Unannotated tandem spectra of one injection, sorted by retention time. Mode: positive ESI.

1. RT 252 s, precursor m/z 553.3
strong (>30%): 553.3
medium (5-30%): 239.2 313.3 331.3 550.3 551.4
weak (<5%): 140.0 172.3 201.1 394.2 414.7 488.2 509.3 549.3

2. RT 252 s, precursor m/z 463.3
strong (>30%): 463.3
weak (<5%): 121.1 133.1 199.1 221.1 254.1 271.2 389.2 389.7 452.3 460.3 460.8 461.3 463.5

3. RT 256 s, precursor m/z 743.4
strong (>30%): 743.4
medium (5-30%): 699.4 741.4
weak (<5%): 194.0 228.1 357.1 394.2 416.2 655.4 700.4 727.4 739.5 740.9 743.3

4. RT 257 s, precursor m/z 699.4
strong (>30%): 699.4
medium (5-30%): 371.2 655.4 697.4
weak (<5%): 119.0 233.1 251.1 277.1 350.7 372.2 372.7 394.2 695.4 696.4

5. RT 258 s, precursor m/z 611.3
strong (>30%): 611.4
medium (5-30%): 609.4
weak (<5%): 220.0 233.1 284.2 285.2 319.2 328.2 350.2 505.2 567.3 607.4 608.4 609.3

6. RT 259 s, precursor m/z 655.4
strong (>30%): 655.4
medium (5-30%): 350.2 611.3 652.4 653.4
weak (<5%): 189.0 233.1 277.1 372.2 394.2 595.4 612.4 653.6 655.2

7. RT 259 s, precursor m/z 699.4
strong (>30%): 699.4
medium (5-30%): 371.2 697.4
weak (<5%): 60.3 372.2 403.2 598.2 639.4 653.4 655.4 682.2 695.4 696.4 699.3

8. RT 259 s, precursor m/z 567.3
strong (>30%): 567.3
medium (5-30%): 306.2
weak (<5%): 139.1 152.1 306.7 360.5 479.1 523.3 526.3 545.6 564.4 565.2 565.3 567.3

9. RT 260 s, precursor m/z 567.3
strong (>30%): 567.3
medium (5-30%): 306.2 565.3
weak (<5%): 177.1 186.1 199.0 233.1 362.7 367.6 547.3 564.4 565.1 565.3 567.2

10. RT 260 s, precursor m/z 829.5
strong (>30%): 829.5
weak (<5%): 177.1 198.9 227.1 331.2 360.3 371.2 422.3 539.3 665.0 825.6 827.5 827.6 829.4

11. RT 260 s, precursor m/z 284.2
strong (>30%): 284.2
medium (5-30%): 145.0 189.0 210.2 277.1 284.1
weak (<5%): 101.0 119.1 121.1 148.0 150.5 175.1 207.1 208.2

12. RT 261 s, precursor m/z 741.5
strong (>30%): 741.5
weak (<5%): 642.4 655.4 737.5 738.2 738.5 739.5 741.3

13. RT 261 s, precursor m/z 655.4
strong (>30%): 653.4 655.4
weak (<5%): 199.1 227.0 271.1 303.1 371.2 375.2 523.3 611.3 651.4 652.4 653.2 655.3

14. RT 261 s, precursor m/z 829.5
strong (>30%): 829.5
weak (<5%): 166.1 242.0 268.1 310.2 323.3 333.1 371.2 611.1 692.9 743.4 781.7 829.7 829.8

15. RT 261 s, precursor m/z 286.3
strong (>30%): 284.2 284.7 286.3
medium (5-30%): 102.0 145.0 152.1 171.1 208.1 208.5 221.1 278.1 283.7 284.3 286.2

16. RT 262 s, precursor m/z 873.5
strong (>30%): 873.6
medium (5-30%): 153.1 248.2 270.3 275.1 282.3 451.2 504.2 560.3 639.8 768.3 833.4 871.6 873.5

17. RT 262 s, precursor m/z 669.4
strong (>30%): 669.4
medium (5-30%): 144.1 381.2 631.2 662.8 665.5 667.4 669.3
weak (<5%): 226.1 349.2 442.2 553.2 633.4 667.3

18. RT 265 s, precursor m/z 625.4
strong (>30%): 625.4
medium (5-30%): 623.4
weak (<5%): 133.1 185.1 196.4 209.1 253.1 270.3 287.1 292.2 313.7 456.3 539.2 613.6

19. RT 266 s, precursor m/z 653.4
strong (>30%): 653.4
medium (5-30%): 651.4
weak (<5%): 119.1 125.1 135.1 342.2 424.2 520.2 523.2 540.7 548.0 583.9 611.3 650.4

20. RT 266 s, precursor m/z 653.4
strong (>30%): 653.4
weak (<5%): 245.2 327.2 371.2 388.2 391.2 463.3 545.1 553.3 564.3 582.3 611.3 651.4 653.3

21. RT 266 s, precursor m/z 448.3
strong (>30%): 448.3
medium (5-30%): 155.1 191.2 215.1 312.3 314.7 371.2 372.2 405.5 419.2 423.2 426.2 445.3 447.9

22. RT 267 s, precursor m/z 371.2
strong (>30%): 371.2
medium (5-30%): 146.1 245.1
weak (<5%): 136.1 147.1 283.1 293.2 327.2 345.2 348.1 355.7 371.2 371.4 371.4

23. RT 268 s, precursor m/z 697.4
strong (>30%): 697.5
weak (<5%): 371.2 372.2 693.5 694.5 695.4 695.5

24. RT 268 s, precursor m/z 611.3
strong (>30%): 609.4 611.4
weak (<5%): 567.3 608.4 608.6

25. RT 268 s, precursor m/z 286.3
strong (>30%): 284.2 286.3
medium (5-30%): 207.1 284.7
weak (<5%): 96.5 125.0 127.0 132.1 143.3 144.1 164.1 175.1 247.1 286.2

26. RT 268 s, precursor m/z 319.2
strong (>30%): 319.2
medium (5-30%): 149.0 163.0 167.1 172.1 187.1 225.1 240.6 241.0 247.1 255.0 274.2 303.2 319.2

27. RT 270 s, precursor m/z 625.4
strong (>30%): 625.4
medium (5-30%): 623.4
weak (<5%): 161.1 227.0 243.1 281.2 301.2 338.2 373.6 402.2 493.2 520.6 622.4 625.2

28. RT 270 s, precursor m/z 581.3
strong (>30%): 581.4
medium (5-30%): 439.2 579.3
weak (<5%): 235.1 271.2 306.2 306.9 347.2 379.2 400.2 459.2 481.3 543.1 573.3

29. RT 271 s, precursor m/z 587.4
strong (>30%): 305.2 447.3 585.3 587.3 587.4
medium (5-30%): 133.1 163.1 165.1 177.1 247.2 261.2 265.2 331.3 573.4

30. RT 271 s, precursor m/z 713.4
strong (>30%): 713.4
medium (5-30%): 371.2 709.4 710.5
weak (<5%): 53.9 250.2 277.1 313.2 319.2 372.2 421.4 643.1 710.3 711.4

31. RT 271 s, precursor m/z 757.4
strong (>30%): 757.5
medium (5-30%): 698.4 753.5 754.5 755.5
weak (<5%): 138.2 315.2 321.2 371.2 439.1 623.3 685.4 693.8 754.4

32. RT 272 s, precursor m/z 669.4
strong (>30%): 669.4
medium (5-30%): 305.2 582.2 583.2 669.3
weak (<5%): 142.9 371.2 538.3 539.2 609.2 665.4 666.4 667.4 669.5

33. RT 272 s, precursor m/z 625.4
strong (>30%): 625.4
medium (5-30%): 623.4
weak (<5%): 257.3 303.2 329.2 422.3 434.3 493.2 510.2 548.3 579.3 582.3 597.5 622.4

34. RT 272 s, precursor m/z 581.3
strong (>30%): 581.4
medium (5-30%): 578.4 579.3
weak (<5%): 238.4 263.2 272.2 303.2 371.2 378.2 424.1 518.3 540.2 578.1 578.8

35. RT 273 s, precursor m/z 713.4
strong (>30%): 713.4
medium (5-30%): 233.2 249.0 315.2 355.1 371.2 372.2 391.3 548.2 571.2 597.4 709.5 710.5 711.5

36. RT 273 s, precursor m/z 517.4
strong (>30%): 517.4
weak (<5%): 165.1 171.1 215.1 243.1 271.1 359.2 371.2 381.2 382.7 486.3 499.4 517.4 517.5

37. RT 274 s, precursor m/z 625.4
strong (>30%): 625.4
medium (5-30%): 622.4 623.4
weak (<5%): 129.1 160.7 173.1 220.9 246.1 288.9 291.1 457.8 581.3 597.4 623.3

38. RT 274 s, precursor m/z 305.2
strong (>30%): 305.2
medium (5-30%): 77.0 147.1 161.1 172.1 186.1 187.1 190.2 207.1 228.1 251.1 285.1 303.2 305.2

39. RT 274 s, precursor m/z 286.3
strong (>30%): 286.3
medium (5-30%): 260.1 284.2 284.3
weak (<5%): 75.5 92.8 123.4 134.0 167.1 234.6 246.1 284.8 286.2 286.4

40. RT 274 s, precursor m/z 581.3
strong (>30%): 581.4
medium (5-30%): 371.2 501.1 578.4 579.3 579.4
weak (<5%): 375.2 446.8 476.3 501.2 562.4 576.2 579.3 581.2

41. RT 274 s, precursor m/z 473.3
strong (>30%): 473.3
weak (<5%): 54.4 95.1 161.1 162.6 177.1 305.2 337.2 373.2 433.1 434.1 440.4 452.1 458.4

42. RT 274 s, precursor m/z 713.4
strong (>30%): 711.5 713.4
medium (5-30%): 371.2 709.5 710.4
weak (<5%): 230.9 395.1 415.3 416.2 488.3 565.2 575.4 658.4 710.2

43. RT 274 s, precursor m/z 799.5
strong (>30%): 799.5
medium (5-30%): 797.5
weak (<5%): 243.0 252.3 385.2 427.2 448.7 538.3 638.1 670.7 722.1 757.5 797.4 799.7

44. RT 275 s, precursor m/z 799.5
strong (>30%): 799.5
weak (<5%): 125.4 197.1 371.2 371.9 403.3 601.2 619.8 728.5 776.2 795.5 796.5 796.6 797.5

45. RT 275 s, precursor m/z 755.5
strong (>30%): 755.5
medium (5-30%): 751.5
weak (<5%): 368.1 371.2 395.1 619.4 674.1 712.4 734.9 735.6 751.3 752.5 753.5 755.7

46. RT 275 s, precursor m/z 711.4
strong (>30%): 711.5
medium (5-30%): 708.5
weak (<5%): 159.0 371.2 417.7 423.3 435.7 452.2 526.2 548.7 672.9 707.4 707.5 709.5

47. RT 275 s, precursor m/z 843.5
strong (>30%): 843.5
medium (5-30%): 161.1 216.9 227.0 275.2 308.1 330.9 384.2 457.1 552.3 610.2 681.6 841.5 843.2

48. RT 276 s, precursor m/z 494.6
strong (>30%): 494.6
medium (5-30%): 87.7 171.0 178.1 190.1 227.0 235.0 236.5 392.9 418.2 445.2 476.8 492.3 494.3

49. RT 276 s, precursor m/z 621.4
strong (>30%): 619.4 621.4
medium (5-30%): 135.1 157.0 199.1 244.1 253.2 310.2 341.3 371.1 501.2 551.4 618.4 621.3

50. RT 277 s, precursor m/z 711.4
strong (>30%): 711.5
medium (5-30%): 709.4
weak (<5%): 200.1 321.2 371.2 372.2 395.8 597.3 636.4 642.2 679.5 707.5 707.6 708.5

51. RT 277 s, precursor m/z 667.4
strong (>30%): 667.4
medium (5-30%): 665.4
weak (<5%): 225.2 243.1 279.2 309.2 369.2 553.3 565.6 582.2 663.5 664.5 665.5 667.5

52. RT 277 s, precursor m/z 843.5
strong (>30%): 843.5
medium (5-30%): 159.0 163.2 181.1 371.2 486.7 613.2 726.5 839.4 839.6 840.6 841.4 841.6 841.7

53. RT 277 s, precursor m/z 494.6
strong (>30%): 494.6
medium (5-30%): 123.7 227.0 230.1 235.1 276.5 333.3 337.0 367.9 393.6 453.4 491.3 494.3 494.6

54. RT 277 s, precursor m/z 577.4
strong (>30%): 575.4 577.4
medium (5-30%): 194.0 208.9 246.1 293.2 320.2 357.1 373.2 376.3 439.1 442.2 574.3 577.5

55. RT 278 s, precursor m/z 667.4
strong (>30%): 667.4
weak (<5%): 166.6 226.9 288.9 341.3 375.2 533.2 553.3 595.4 663.5 664.5 665.3 665.4 667.5

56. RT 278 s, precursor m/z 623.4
strong (>30%): 623.4
medium (5-30%): 621.4
weak (<5%): 143.7 214.1 215.1 243.1 422.2 488.7 537.3 547.4 576.2 597.9 619.4 623.2

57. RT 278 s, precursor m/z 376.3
strong (>30%): 376.3
medium (5-30%): 236.9 268.3 272.0 298.3 323.2 329.2 333.3 374.3
weak (<5%): 175.1 195.2 297.8 307.2 374.2

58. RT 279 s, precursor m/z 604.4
strong (>30%): 58.4 60.4 133.1 253.1 327.2 350.3 386.2 486.8 528.2 587.4 601.4 602.2 602.3 604.4

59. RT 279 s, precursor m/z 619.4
strong (>30%): 619.4
medium (5-30%): 275.2 280.2 362.9 373.2 375.2 399.1 418.8 448.3 469.2 481.3 525.8 554.1 619.3

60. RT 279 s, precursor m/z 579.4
strong (>30%): 579.4
medium (5-30%): 577.4
weak (<5%): 47.7 170.1 171.1 184.1 199.1 232.1 290.4 496.9 511.3 551.3 576.4 577.4

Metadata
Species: Cyanobacteria
Acquired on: maXis
Preparation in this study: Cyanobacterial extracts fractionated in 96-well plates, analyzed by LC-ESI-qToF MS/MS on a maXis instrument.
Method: LC-ESI-qToF MS/MS, maXis
Project: Cyanobacteria
